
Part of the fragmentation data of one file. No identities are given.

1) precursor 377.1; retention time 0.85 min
mz = 204.9 117.4 96.1 86.2 85.0 77.9 70.6 50.6
Rel. Int. = 899 709 759 711 999 702 733 663

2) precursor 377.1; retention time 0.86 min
mz = 355.0 216.2 215.0 193.8 176.8 142.8 113.2 85.6 76.8 63.3 55.4 51.1
Rel. Int. = 81 305 999 85 80 85 84 81 99 71 72 85

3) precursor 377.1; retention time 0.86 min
mz = 369.6 275.9 221.1 150.7 150.7 147.5 146.1 124.1 94.7 60.4
Rel. Int. = 817 761 862 940 933 799 741 721 821 999

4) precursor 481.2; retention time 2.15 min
mz = 421.2 318.2 304.3 217.4 217.4 213.8 168.4 152.9 121.1 53.9
Rel. Int. = 527 473 542 701 999 521 468 589 487 500

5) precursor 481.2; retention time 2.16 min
mz = 379.9 373.4 360.1 333.5 301.3 294.1 221.1 129.7 60.1
Rel. Int. = 558 559 604 491 515 999 635 525 458

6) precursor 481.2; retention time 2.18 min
mz = 261.7 234.2 221.1 210.0 151.5 91.5 81.4 64.8
Rel. Int. = 640 696 999 617 701 610 578 598

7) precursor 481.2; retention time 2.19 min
mz = 348.7 273.5 168.1 137.8 129.9 98.4 82.6 64.6
Rel. Int. = 980 858 860 898 859 741 796 999

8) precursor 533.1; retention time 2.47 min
mz = 337.4 221.1 140.1 85.0 77.1 74.3 67.7 66.8 55.0 54.7 51.0
Rel. Int. = 922 985 999 947 796 801 879 927 726 757 915

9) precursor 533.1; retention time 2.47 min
mz = 533.1 328.3 304.2 301.9 266.2 215.0 115.3 110.5
Rel. Int. = 220 147 147 110 106 999 110 112

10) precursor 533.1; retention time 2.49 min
mz = 382.9 304.3 250.5 215.0 215.0 170.9 165.8 135.5 120.3 60.3
Rel. Int. = 139 173 170 999 255 174 136 135 125 138

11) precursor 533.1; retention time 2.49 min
mz = 320.2 314.5 231.3 221.1 160.8 134.0 104.1 70.3 64.9 63.7
Rel. Int. = 902 698 848 999 905 877 860 760 717 844

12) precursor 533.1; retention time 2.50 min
mz = 455.6 403.1 304.3 237.3 215.0 215.0 115.7 82.2
Rel. Int. = 214 235 253 173 999 778 210 216

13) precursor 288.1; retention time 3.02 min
mz = 288.1 217.4 217.4 169.0 160.0 151.0 133.8 129.8 127.2 120.0
Rel. Int. = 977 43 46 999 209 24 20 22 20 33

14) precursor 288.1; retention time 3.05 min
mz = 258.2 221.1 204.3 169.0 97.7 93.1 78.1
Rel. Int. = 123 168 126 999 117 157 119

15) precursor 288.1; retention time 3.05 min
mz = 266.1 221.1 188.5 135.9 129.0 76.0 72.5 66.3 61.2 54.9
Rel. Int. = 725 999 768 760 813 831 751 754 653 707

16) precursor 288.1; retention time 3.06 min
mz = 288.1 278.1 217.4 169.0 160.0 97.5 76.8
Rel. Int. = 942 40 165 999 209 44 47

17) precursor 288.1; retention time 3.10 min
mz = 233.3 227.1 210.2 177.8 145.2 117.9 80.7 70.9 62.9 59.9 52.9 50.4
Rel. Int. = 971 854 765 852 803 945 882 862 694 900 999 722

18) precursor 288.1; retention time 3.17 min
mz = 288.1 237.1 217.4 184.7 169.0 160.0 141.3 127.8 93.3 80.7 64.0 61.7
Rel. Int. = 821 195 789 162 999 217 170 208 171 177 180 174

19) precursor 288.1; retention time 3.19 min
mz = 288.1 274.6 246.0 217.4 198.6 169.0 153.8 152.5 119.3 71.7 70.5 64.5
Rel. Int. = 999 77 71 218 78 593 85 77 83 70 69 65

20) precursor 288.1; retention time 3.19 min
mz = 221.1 207.1 205.9 169.0 102.5 59.5 58.2 50.0
Rel. Int. = 698 509 514 999 445 441 476 427

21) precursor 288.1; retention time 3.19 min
mz = 266.9 224.7 221.1 192.3 171.4 106.2 102.7 101.8 85.7 82.7 60.5 53.7
Rel. Int. = 795 893 999 696 824 778 699 735 718 665 666 579

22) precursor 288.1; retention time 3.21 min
mz = 263.3 221.1 178.5 169.0 72.4 63.0 55.1
Rel. Int. = 538 695 484 999 468 434 396

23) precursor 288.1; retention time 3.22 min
mz = 221.1 164.5 152.6 119.2 102.6 87.2 80.3 64.9 58.3 57.8 53.7
Rel. Int. = 999 652 571 644 659 532 687 593 514 561 540

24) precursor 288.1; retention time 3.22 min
mz = 288.1 246.2 217.4 169.0 162.6 160.9 96.2 72.5 70.2 54.4 51.2
Rel. Int. = 999 94 537 511 111 102 95 86 82 96 89

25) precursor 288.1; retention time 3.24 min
mz = 223.0 222.7 169.0 135.9 82.4 55.6 55.3
Rel. Int. = 999 801 807 674 658 619 639

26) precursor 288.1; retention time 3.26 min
mz = 221.1 209.3 147.6 135.2 105.1 85.7 70.6 63.8 63.3 59.3
Rel. Int. = 999 631 552 590 585 562 508 563 543 556

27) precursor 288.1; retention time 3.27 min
mz = 288.1 282.6 217.4 169.0 163.8 147.5 115.4 71.1 63.7 50.4
Rel. Int. = 843 210 999 424 242 209 226 210 221 192

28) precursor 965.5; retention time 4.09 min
mz = 657.4 639.4 495.3 477.3 349.1 333.0 331.1 313.1 295.0 251.0 239.1 221.1 217.0 215.1 185.0 181.0 163.0 142.3
Rel. Int. = 999 191 546 99 508 63 604 234 72 62 790 89 264 74 539 126 272 54

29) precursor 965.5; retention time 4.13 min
mz = 622.9 535.7 445.2 221.1 215.5 188.6 182.0 145.0 143.3 133.1
Rel. Int. = 713 830 664 999 858 820 750 761 742 736

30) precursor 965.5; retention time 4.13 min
mz = 660.7 657.4 639.4 495.3 477.3 349.1 331.1 313.1 284.0 239.1 233.3 221.1 220.3 217.0 185.0 181.0 163.0 144.7
Rel. Int. = 105 999 121 524 116 553 673 376 93 839 87 127 87 211 624 98 182 111

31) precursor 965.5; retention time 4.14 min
mz = 965.5 657.4 639.4 495.3 349.1 331.1 313.1 304.3 239.1 185.0
Rel. Int. = 319 999 139 83 140 346 65 21 151 66

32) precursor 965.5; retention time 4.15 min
mz = 194.5 145.1 130.0 123.3 112.7 112.4 95.7 95.1 86.3 78.5
Rel. Int. = 712 574 591 600 559 739 570 999 604 547

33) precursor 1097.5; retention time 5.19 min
mz = 1097.5 773.4 347.1 274.4
Rel. Int. = 999 121 60 12

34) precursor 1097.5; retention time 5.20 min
mz = 1097.6 773.4 349.1 347.1 347.1 289.1 259.1 203.1 85.9
Rel. Int. = 94 959 172 20 999 34 85 33 29

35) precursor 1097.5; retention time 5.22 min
mz = 1097.8 1097.5 773.4 347.1 304.2 121.9
Rel. Int. = 15 999 484 259 26 42

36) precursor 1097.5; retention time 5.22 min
mz = 1097.5 898.3 773.4 349.1 347.1 259.1 221.1 203.1 111.2 86.9
Rel. Int. = 62 48 956 140 999 62 35 62 34 35

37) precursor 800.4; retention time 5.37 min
mz = 487.2 480.2 423.2 399.2 352.2 333.2 324.2 296.1 276.2 239.1 236.1 211.1 179.1 170.0 136.1 86.1 70.1 69.1
Rel. Int. = 138 110 494 96 146 128 395 108 528 97 293 130 254 611 553 883 999 91

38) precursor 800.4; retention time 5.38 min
mz = 800.4 782.4 772.4 756.4 754.4 728.4 701.4 687.3 671.4 659.3 615.3 556.3 423.2 399.2 200.1 88.9 88.9 84.0
Rel. Int. = 999 143 148 375 23 114 11 31 20 37 9 17 31 12 9 10 36 10

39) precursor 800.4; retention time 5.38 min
mz = 800.4 782.4 756.4 728.4 671.4 657.3 643.3 615.3 600.3 588.3 512.3 508.3 487.2 480.2 443.2 423.2 399.2 352.2
Rel. Int. = 222 202 727 582 255 181 209 387 235 185 379 332 341 397 202 999 539 199

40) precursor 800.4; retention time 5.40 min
mz = 582.8 423.2 324.2 276.2 236.1 222.8 200.5 170.0 136.1 86.1 71.0 70.1
Rel. Int. = 169 300 291 316 308 163 146 239 292 999 141 900

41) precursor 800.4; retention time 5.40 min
mz = 800.4 782.4 772.4 756.4 754.4 738.4 728.4 701.4 687.3 659.3 657.3 643.3 562.5 423.2 312.0 304.2 88.9
Rel. Int. = 999 136 155 400 17 13 105 9 18 19 11 11 8 35 9 37 30

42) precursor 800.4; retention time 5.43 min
mz = 800.4 782.4 756.4 728.4 671.4 659.3 615.3 588.3 544.3 512.3 508.3 487.2 480.2 443.2 423.2 399.2 352.2 227.9
Rel. Int. = 149 220 942 666 210 205 247 217 250 518 249 479 496 159 999 536 177 141

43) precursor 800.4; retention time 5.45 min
mz = 712.7 589.5 548.2 500.6 487.2 480.2 423.2 390.2 324.2 289.7 276.2 170.0 130.5 122.4 118.3 98.2 86.1 70.1
Rel. Int. = 227 208 193 237 388 264 262 248 376 223 437 328 197 217 203 190 444 999

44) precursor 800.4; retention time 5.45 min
mz = 800.4 782.4 756.4 728.4 671.4 615.3 609.3 598.3 588.3 556.3 544.3 512.3 508.3 487.2 480.2 423.2 399.2 352.2
Rel. Int. = 182 189 853 571 388 509 151 127 215 122 178 435 204 196 479 999 490 154

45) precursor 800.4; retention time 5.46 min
mz = 800.4 782.4 772.4 756.4 740.8 728.4 547.8 493.4 442.7 423.2 412.2 411.2 264.1 258.9 140.1 99.6 88.9 74.2
Rel. Int. = 999 141 159 394 23 86 19 19 20 32 32 40 23 17 20 17 23 18

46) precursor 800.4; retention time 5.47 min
mz = 774.6 480.0 358.6 221.1 151.9 136.1 114.7 94.6 86.1 70.1 57.5 56.1
Rel. Int. = 668 575 629 866 518 662 578 608 534 999 543 533

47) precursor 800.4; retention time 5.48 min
mz = 772.4 756.4 728.4 671.4 615.3 508.3 487.2 480.2 423.2 399.2 352.2 266.4 238.7 221.1 132.6 127.3 119.2 82.1
Rel. Int. = 166 666 282 156 250 175 214 203 999 202 146 134 126 154 127 118 130 126

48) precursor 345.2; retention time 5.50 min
mz = 345.2 304.2 187.0 89.0 86.4 79.1 75.1 60.2
Rel. Int. = 999 80 24 23 23 24 20 22

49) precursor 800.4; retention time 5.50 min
mz = 800.4 782.4 772.4 756.4 728.4 558.8 324.0 221.1 175.3 157.4 150.1 64.6
Rel. Int. = 999 158 133 402 47 36 37 45 43 35 33 38

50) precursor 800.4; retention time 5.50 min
mz = 756.4 728.4 512.3 487.2 423.2 399.2 389.5 272.5 246.7 161.3
Rel. Int. = 371 521 310 346 999 298 334 260 257 294

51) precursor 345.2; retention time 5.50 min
mz = 221.1 193.5 132.9 73.4 68.4 60.7 59.6 56.9 52.7
Rel. Int. = 999 560 717 559 604 609 635 564 569

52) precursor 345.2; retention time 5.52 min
mz = 345.3 345.2 304.3
Rel. Int. = 6 999 11

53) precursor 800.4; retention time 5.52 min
mz = 800.4 800.2 782.4 772.4 756.4 728.4 548.3 221.1 102.1 90.6 72.5 60.5
Rel. Int. = 999 55 89 166 326 81 46 57 43 53 39 38

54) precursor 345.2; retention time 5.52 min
mz = 345.2 304.3 225.2 126.9 93.1 72.2 59.1 52.9 52.7 50.8
Rel. Int. = 999 147 107 106 142 106 96 90 94 103

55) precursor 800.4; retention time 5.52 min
mz = 728.4 615.3 587.4 487.2 423.2 399.2 337.1 328.4 296.3 151.5 92.5 75.9 73.0
Rel. Int. = 728 597 462 493 999 928 445 522 461 457 427 370 445

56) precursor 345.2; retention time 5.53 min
mz = 221.4 136.3 120.6 117.1 114.2 97.4 91.1 89.8 81.1 60.9
Rel. Int. = 871 818 826 832 798 794 999 781 863 705

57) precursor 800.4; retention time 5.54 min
mz = 800.4 772.4 756.4 463.7 275.5 206.0 100.9 85.5 85.3 78.1 58.4 58.1
Rel. Int. = 999 125 515 65 99 83 73 69 76 71 70 69

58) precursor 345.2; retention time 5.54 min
mz = 345.2 221.1 182.7 151.7 134.5 85.7 81.3 76.0 71.5 57.5
Rel. Int. = 999 129 118 101 105 102 106 115 98 106

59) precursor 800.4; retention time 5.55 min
mz = 424.5 423.2 399.2 341.2 221.1 161.6 117.3 91.5 78.3 60.8 60.8 60.0
Rel. Int. = 729 999 953 734 798 662 705 624 712 698 560 600

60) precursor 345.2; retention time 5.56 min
mz = 345.2 315.1 284.1 243.8 218.3 161.7 149.1 138.4 137.1 109.9 99.5 66.8 60.1
Rel. Int. = 977 999 246 197 189 195 209 196 199 204 197 180 231

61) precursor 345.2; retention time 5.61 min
mz = 295.1 221.1 167.4 150.1 149.1 121.1 119.1 105.1 95.0 93.1 89.4 67.1 53.0
Rel. Int. = 240 322 215 394 999 195 230 237 200 197 199 197 180

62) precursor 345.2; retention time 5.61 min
mz = 345.2 221.1 221.1 165.9 150.1 149.1 98.8 67.3 64.1 62.6
Rel. Int. = 999 145 194 156 610 570 145 140 146 120

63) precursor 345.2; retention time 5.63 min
mz = 300.6 221.1 216.2 125.6 123.0 105.1 101.0 82.5 77.2 69.4 64.7 55.1
Rel. Int. = 447 999 609 492 712 656 455 516 463 545 479 576

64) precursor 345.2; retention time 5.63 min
mz = 345.2 299.1 271.1 97.2 86.6 85.4 81.1 69.4 67.2
Rel. Int. = 999 430 574 237 260 268 307 232 212

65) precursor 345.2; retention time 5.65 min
mz = 256.0 231.1 221.8 221.1 169.0 108.9 103.5 100.4 89.0 63.3 62.6 59.4
Rel. Int. = 604 999 633 713 688 636 815 554 587 577 544 572

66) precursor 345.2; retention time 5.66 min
mz = 345.2 345.1 345.1 327.1 315.2 299.1 271.1 259.1 216.5 214.3
Rel. Int. = 999 9 31 13 8 30 17 13 40 9

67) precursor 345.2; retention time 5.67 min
mz = 345.2 345.1 345.1 327.1 315.2 299.1 290.3 271.1 259.1 256.3 216.5 195.8 195.8 130.9 129.1 111.0
Rel. Int. = 999 9 26 8 13 28 7 17 15 8 29 7 8 8 10 8

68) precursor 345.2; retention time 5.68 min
mz = 236.7 221.1 169.4 151.5 113.2 103.7 102.1 101.1 100.0 85.2 55.1
Rel. Int. = 667 999 605 750 665 552 525 832 630 714 812

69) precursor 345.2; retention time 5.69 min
mz = 345.2 304.2 299.1 271.1 270.5 259.1 243.1 221.1 216.6 193.8 182.9 169.0 136.8 129.1 111.0 101.1 75.1 55.9
Rel. Int. = 999 89 186 330 114 96 122 110 147 96 88 113 96 93 141 140 112 90

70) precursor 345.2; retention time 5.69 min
mz = 345.2 316.6 299.1 271.1 216.5 137.9 118.8 111.0 111.0 110.7 67.1 61.9
Rel. Int. = 999 24 95 38 136 27 25 24 25 25 24 23

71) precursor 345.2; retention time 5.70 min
mz = 131.9 96.4 86.4 58.1 56.8 54.8 51.5
Rel. Int. = 879 999 844 775 706 808 711

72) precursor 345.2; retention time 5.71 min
mz = 345.2 345.1 327.0 299.1 216.5 108.8 90.9 83.3 70.8 58.5 51.2
Rel. Int. = 999 16 20 15 70 11 10 11 10 12 11

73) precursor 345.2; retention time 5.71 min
mz = 345.2 329.2 299.1 271.1 221.1 184.7 150.4 113.0 95.5 56.2
Rel. Int. = 999 102 149 175 163 110 99 100 89 94

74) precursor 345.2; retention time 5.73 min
mz = 221.1 203.6 200.0 86.3 69.3 63.6 50.5
Rel. Int. = 999 679 793 566 779 639 548
